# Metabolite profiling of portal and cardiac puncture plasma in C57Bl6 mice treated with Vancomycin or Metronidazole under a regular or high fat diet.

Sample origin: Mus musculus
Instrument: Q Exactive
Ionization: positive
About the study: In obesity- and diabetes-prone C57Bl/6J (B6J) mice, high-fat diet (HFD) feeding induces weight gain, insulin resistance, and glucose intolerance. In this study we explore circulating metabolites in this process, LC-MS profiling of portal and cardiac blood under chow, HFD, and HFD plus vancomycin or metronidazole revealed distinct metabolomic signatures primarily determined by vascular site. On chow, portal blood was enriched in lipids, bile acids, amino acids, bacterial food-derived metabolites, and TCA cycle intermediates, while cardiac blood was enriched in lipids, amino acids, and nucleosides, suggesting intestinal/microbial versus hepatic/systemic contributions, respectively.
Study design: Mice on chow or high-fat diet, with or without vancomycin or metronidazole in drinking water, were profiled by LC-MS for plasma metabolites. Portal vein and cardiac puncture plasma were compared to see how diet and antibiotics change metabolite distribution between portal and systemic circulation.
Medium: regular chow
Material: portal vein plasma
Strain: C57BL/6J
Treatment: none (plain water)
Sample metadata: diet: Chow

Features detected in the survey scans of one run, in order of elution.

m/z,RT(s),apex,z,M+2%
190.118,510,3.5e5,-,-
491.204,510,2.5e5,-,-
360.135,510,1.3e6,1,4
228.006,510,2.4e5,-,-
257.703,510,2.3e5,-,-
217.103,510,1.9e5,-,-
189.122,511,1.1e6,1,-
257.201,511,7.6e5,1,-
220.065,511,2.1e5,-,-
113.070,511,1.8e5,-,-
329.152,511,2.4e5,-,-
198.084,511,2.3e6,1,-
214.058,512,4.4e5,-,-
173.077,512,2.9e5,-,-
292.203,512,7.3e5,2,-
146.080,512,5.9e5,1,-
562.339,512,1.3e6,2,-
197.089,513,3.9e5,-,-
175.107,513,2.3e6,1,-
245.074,513,4.2e5,-,-
387.305,513,1.9e5,-,-
153.570,514,4.2e5,-,-
153.570,515,9.8e5,-,-
288.103,515,4.2e5,1,-
194.095,515,2.3e5,-,-
174.580,515,1.8e5,-,-
327.111,516,1.3e6,1,5
343.085,516,1.1e6,1,9
154.066,516,4.0e5,2,-
72.080,516,1.8e5,-,-
609.251,516,3.7e5,1,8
144.555,516,2.4e5,-,-
148.096,516,3.9e5,-,-
198.086,517,6.5e5,1,-
132.101,517,3.1e5,-,-
173.091,517,2.3e5,1,-
540.327,517,2.4e5,2,-
355.009,518,7.6e5,-,-
160.096,518,4.6e5,1,-
238.043,518,2.4e5,-,-
216.062,518,1.8e6,-,-
357.005,518,4.0e5,1,71
221.168,518,1.5e6,2,-
262.126,518,3.8e5,1,-
255.089,519,2.3e6,1,5
277.071,519,1.4e6,1,5
246.132,519,7.3e5,1,-
245.159,519,6.4e5,1,-
293.044,519,6.3e5,1,9
293.211,519,1.8e5,-,-
284.206,520,4.3e5,2,-
584.352,520,1.5e6,1,-
256.211,520,7.2e5,1,-
253.182,520,2.8e5,-,-
105.073,521,2.2e5,-,-
261.142,521,9.8e5,1,-
584.854,521,9.7e5,-,-
205.119,521,7.1e5,-,-
129.019,521,4.7e5,-,-
125.985,521,4.0e5,-,-
167.012,521,3.9e5,-,-
82.537,521,2.3e5,-,-
152.035,522,2.5e6,1,-
192.061,522,1.5e6,1,16
265.013,522,8.5e5,1,-
130.016,522,5.0e5,-,-
114.558,522,2.3e5,-,-
82.013,522,1.9e5,-,-
276.117,522,8.6e5,1,-
171.042,522,2.5e5,-,-
244.211,522,1.7e6,1,-
123.040,522,2.4e5,-,-
291.974,522,1.8e5,-,-
169.045,523,1.8e6,1,-
94.044,523,9.3e5,-,-
241.998,523,4.6e5,-,-
111.009,523,4.5e5,-,-
308.071,523,1.6e6,1,10
130.085,523,1.0e6,1,-
160.132,523,9.5e5,1,-
146.029,523,2.8e5,-,-
267.011,523,2.0e5,-,-
146.979,523,1.8e5,-,-
102.090,524,2.2e5,-,-
282.098,524,2.0e5,-,-
226.103,524,1.2e6,-,-
85.027,524,1.0e6,-,-
135.101,524,2.9e5,-,-
354.009,524,2.7e5,-,-
144.101,524,2.0e5,-,-
205.120,524,1.8e6,-,-
104.106,524,8.9e5,1,-
145.049,524,8.8e5,1,-
407.235,524,6.4e5,-,-
207.129,524,4.3e5,-,-
100.111,524,2.5e5,-,-
167.030,525,2.3e5,-,-
562.339,525,3.8e5,-,-
346.026,525,2.1e5,-,-
330.053,525,4.0e5,-,-
239.147,526,2.6e5,-,-
100.111,526,2.3e5,-,-
114.091,526,1.9e5,-,-
129.065,526,6.5e5,-,-
352.013,526,3.0e5,-,-
306.152,526,2.2e5,-,-
248.147,526,2.1e6,1,-
370.997,527,4.9e5,-,-
353.007,527,3.2e5,-,-
351.010,527,2.1e6,-,-
262.163,527,1.9e6,1,-
272.206,527,2.1e5,-,-
85.027,527,1.8e5,-,-
562.840,527,2.3e5,-,-
103.130,527,2.1e5,-,-
606.365,528,1.5e6,2,-
166.052,528,1.5e6,1,6
159.075,528,1.9e6,-,-
104.106,528,7.3e5,-,-
131.081,528,4.0e5,1,-
188.034,528,1.9e5,-,-
196.153,528,2.0e5,-,-
607.368,529,3.8e5,1,-
292.199,529,3.5e5,1,-
147.120,529,2.6e6,1,-
104.106,529,7.3e5,-,-
132.137,530,3.2e5,-,-
104.106,530,6.6e5,-,-
167.012,530,1.9e6,-,-
428.278,531,2.0e5,2,-
221.168,531,2.6e5,-,-
280.075,531,2.1e5,-,-
239.062,532,1.8e6,-,-
132.076,532,9.4e5,-,-
255.036,532,7.1e5,-,-
189.086,532,1.9e6,1,-
171.076,532,2.4e5,-,-
262.138,532,2.2e5,-,-
455.135,532,1.8e5,-,-
261.044,533,2.0e5,-,-
145.169,533,3.2e5,-,-
296.053,533,6.4e5,1,-
248.147,533,2.1e6,1,-
103.038,533,2.0e5,-,-
160.061,533,2.0e5,-,-
218.078,533,1.8e5,-,-
273.037,534,3.2e5,-,-
323.215,534,1.8e6,1,-
193.973,534,4.8e5,-,-
200.067,534,4.1e5,-,-
628.879,535,1.1e6,-,-
584.352,535,5.1e5,2,-
125.020,535,2.1e5,-,-
640.254,535,2.1e5,-,-
142.025,535,6.1e5,-,-
345.197,535,3.6e5,-,-
128.070,535,2.4e5,-,-
99.531,536,2.8e5,-,-
214.916,536,2.0e5,-,-
84.959,536,1.9e6,-,-
628.377,536,1.5e6,1,-
102.033,536,5.2e5,-,-
126.989,536,3.8e5,-,-
143.996,536,2.2e6,-,-
176.127,536,8.0e5,-,-
152.946,536,6.0e5,-,-
111.038,536,5.7e5,-,-
122.546,536,5.0e5,-,-
255.942,536,2.7e5,-,-
90.525,537,2.1e5,-,-
90.054,537,2.1e5,-,-
273.952,537,1.8e5,-,-
102.127,537,2.5e6,-,-
141.065,537,9.4e5,1,-
208.038,537,8.6e5,-,-
168.015,537,4.9e5,-,-
129.978,537,2.7e5,-,-
391.281,537,2.4e5,-,-
243.181,538,8.6e5,2,-
171.004,538,2.1e5,-,-
176.163,538,1.0e6,1,-
185.022,538,1.0e6,1,10
111.038,538,5.4e5,-,-
170.957,538,1.9e5,-,-
84.959,538,1.6e6,-,-
141.065,538,9.4e5,1,-
176.010,539,3.1e5,-,-
341.288,539,7.1e5,1,-
160.036,540,6.7e5,-,-
102.127,540,2.7e6,-,-
139.122,540,3.5e5,-,-
606.365,541,4.5e5,-,-
173.077,541,3.2e5,-,-
102.127,542,2.6e6,-,-
650.892,542,7.7e5,-,-
606.867,542,2.8e5,1,-
650.390,543,1.4e6,1,-
127.122,543,2.7e5,-,-
102.033,543,2.6e5,-,-
156.041,544,1.5e6,-,-
119.091,544,8.4e5,-,-
258.142,545,1.7e5,-,-
103.130,545,1.9e5,-,-
119.083,546,2.0e6,1,-
273.119,546,5.2e5,-,-
294.211,547,3.6e5,-,-
276.201,548,1.2e6,1,-
102.127,548,2.7e6,-,-
173.091,548,6.5e5,-,-
628.879,548,3.0e5,1,-
84.959,548,8.4e5,-,-
100.075,549,1.9e5,-,-
159.123,550,1.1e6,1,-
672.905,550,7.0e5,-,-
141.113,550,2.2e5,-,-
104.106,550,3.3e5,-,-
161.139,551,1.2e6,-,-
672.403,551,1.0e6,1,3
119.089,551,8.2e5,-,-
157.169,551,2.9e5,-,-
173.077,552,3.5e5,-,-
243.181,552,2.6e5,2,-
161.139,552,1.7e6,1,-
229.117,553,3.6e5,-,-
245.074,553,3.5e5,-,-
102.127,553,2.5e6,-,-
100.111,553,2.0e5,-,-
162.111,554,2.3e6,-,-
175.118,554,4.5e5,-,-
160.036,555,3.4e5,1,-
241.029,555,2.2e5,-,-
298.081,555,3.0e5,-,-
175.118,555,2.4e6,-,-
217.153,556,2.0e5,-,-
276.099,556,9.4e5,-,-
140.606,557,6.7e5,-,-
312.164,557,8.5e5,1,-
279.202,557,3.7e5,1,-
240.179,557,2.4e5,-,-
102.127,557,2.6e6,-,-
112.086,557,2.6e6,1,-
292.195,557,5.4e5,1,-
162.111,558,1.8e6,-,-
167.153,558,2.5e5,-,-
197.100,558,2.4e5,-,-
694.415,558,7.3e5,2,-
214.084,558,2.5e5,-,-
156.076,558,2.7e6,-,-
132.101,558,1.2e6,1,-
158.117,558,6.9e5,-,-
318.211,558,9.6e5,1,-
171.148,559,7.1e5,-,-
469.290,559,1.8e5,3,-
287.140,559,7.3e5,-,-
145.104,559,1.2e6,1,-
166.083,560,2.6e5,1,-
178.058,561,2.8e5,-,-
468.956,561,2.5e5,-,-
102.127,561,2.4e6,-,-
158.117,561,2.0e6,1,-
84.959,561,5.1e5,-,-
367.123,562,4.7e5,1,2
171.148,563,6.3e5,-,-
148.042,563,2.6e5,1,6
133.096,564,6.4e5,-,-
116.070,564,3.5e5,-,-
167.012,565,2.4e6,-,-
84.959,565,4.6e5,-,-
102.127,565,2.4e6,-,-
483.631,565,3.6e5,-,-
125.985,565,2.2e6,-,-
716.428,565,4.6e5,2,-
214.084,565,2.2e5,-,-
212.102,566,3.9e5,-,-
115.086,566,2.1e5,-,-
171.148,566,6.4e5,-,-
167.012,567,2.4e6,-,-
116.070,567,6.8e5,1,-
179.004,567,5.3e5,-,-
163.132,568,7.5e5,-,-
195.122,568,6.9e5,-,-
179.004,568,9.4e5,-,-
483.966,568,2.5e5,-,-
72.080,568,4.3e5,-,-
89.107,569,4.9e5,1,-
125.985,570,2.1e6,-,-
122.546,570,2.7e5,-,-
189.133,570,1.9e6,1,-
84.959,571,3.6e5,-,-
291.010,571,2.5e5,-,-
203.149,571,3.5e5,1,-
133.096,571,1.3e6,-,-
116.070,571,6.8e5,-,-
129.101,571,5.2e5,1,-
266.158,571,3.6e5,1,-
102.127,572,2.5e6,-,-
175.118,572,1.4e6,1,-
738.441,572,2.8e5,-,-
84.080,572,6.6e5,1,-
169.094,572,2.4e6,1,-
148.109,572,3.5e5,-,-
185.068,572,2.0e5,-,-
191.075,573,3.0e5,1,-
231.063,573,1.9e5,-,-
132.076,573,4.1e5,-,-
204.133,573,3.4e5,-,-
498.975,573,1.9e5,-,-
498.307,573,5.1e5,3,-
248.111,573,2.0e5,1,-
205.153,574,6.4e5,1,-
738.943,574,2.3e5,-,-
102.127,574,2.3e6,-,-
125.985,574,1.9e6,-,-
143.081,574,1.8e6,1,-
84.959,574,3.6e5,-,-
188.127,576,9.9e5,-,-
203.138,576,2.4e5,-,-
143.153,578,3.1e5,-,-
167.012,578,1.9e6,-,-
84.959,578,3.3e5,-,-
125.985,579,1.8e6,-,-
109.075,579,5.0e5,-,-
118.085,579,6.3e5,-,-
122.070,579,3.2e5,-,-
109.075,580,5.2e5,1,2
102.127,580,2.5e6,-,-
191.138,580,4.8e5,1,-
512.982,580,4.8e5,3,-
143.153,580,3.4e5,-,-
84.959,581,3.1e5,-,-
144.101,582,9.9e5,1,-
144.047,582,2.0e5,-,-
122.070,582,8.9e5,1,-
260.170,583,1.9e5,1,-
102.127,583,2.3e6,-,-
138.102,583,2.5e5,1,-
178.085,586,2.0e5,1,-
161.127,587,1.5e6,-,-
118.085,587,4.8e5,-,-
118.085,588,4.7e5,-,-
102.127,588,2.4e6,-,-
167.012,588,1.5e6,-,-
174.159,588,1.8e5,-,-
527.658,589,3.6e5,3,-
436.113,589,3.6e5,-,-
451.084,589,2.4e5,1,16
435.110,590,2.0e6,-,-
84.959,590,3.0e5,-,-
207.068,590,1.8e6,2,-
125.985,590,1.5e6,-,-
102.127,591,2.4e6,-,-
167.012,592,1.5e6,-,-
125.985,592,1.4e6,-,-
171.148,592,7.9e5,-,-
171.148,595,7.5e5,-,-
542.333,595,3.0e5,3,-
84.959,595,2.6e5,-,-
227.112,596,2.9e5,-,-
241.153,597,6.3e5,-,-
404.172,598,3.9e5,1,-
103.130,598,1.8e5,-,-
171.095,600,3.7e5,-,-
118.085,600,3.3e5,-,-
102.127,601,2.3e6,-,-
244.110,601,2.8e5,1,6
192.073,601,2.1e5,1,-
125.985,601,1.2e6,-,-
102.127,603,2.4e6,-,-
167.012,603,1.2e6,-,-
118.085,606,3.2e5,-,-
103.122,606,2.7e5,1,-
118.085,607,3.1e5,-,-
75.100,608,4.1e5,-,-
84.959,609,2.4e5,-,-
167.012,609,1.1e6,-,-
171.148,609,6.1e5,-,-
102.127,610,2.4e6,-,-
125.985,611,1.1e6,-,-
357.210,611,3.8e5,1,-
118.085,612,2.9e5,-,-
167.012,612,1.1e6,-,-
102.127,612,2.4e6,-,-
132.101,612,2.2e5,-,-
81.017,613,1.7e5,-,-
161.127,613,3.0e5,1,-
125.985,614,1.1e6,-,-
231.169,614,2.9e5,-,-
118.085,614,2.9e5,-,-
125.985,614,1.1e6,-,-
118.085,616,2.9e5,-,-
102.127,616,2.3e6,-,-
139.122,616,2.3e5,-,-
118.085,617,2.7e5,-,-
135.101,618,2.2e5,-,-
102.127,619,2.5e6,-,-
125.985,619,1.1e6,-,-
139.122,619,2.5e5,-,-
167.012,620,1.1e6,-,-
118.085,620,2.7e5,-,-
171.148,621,6.3e5,-,-
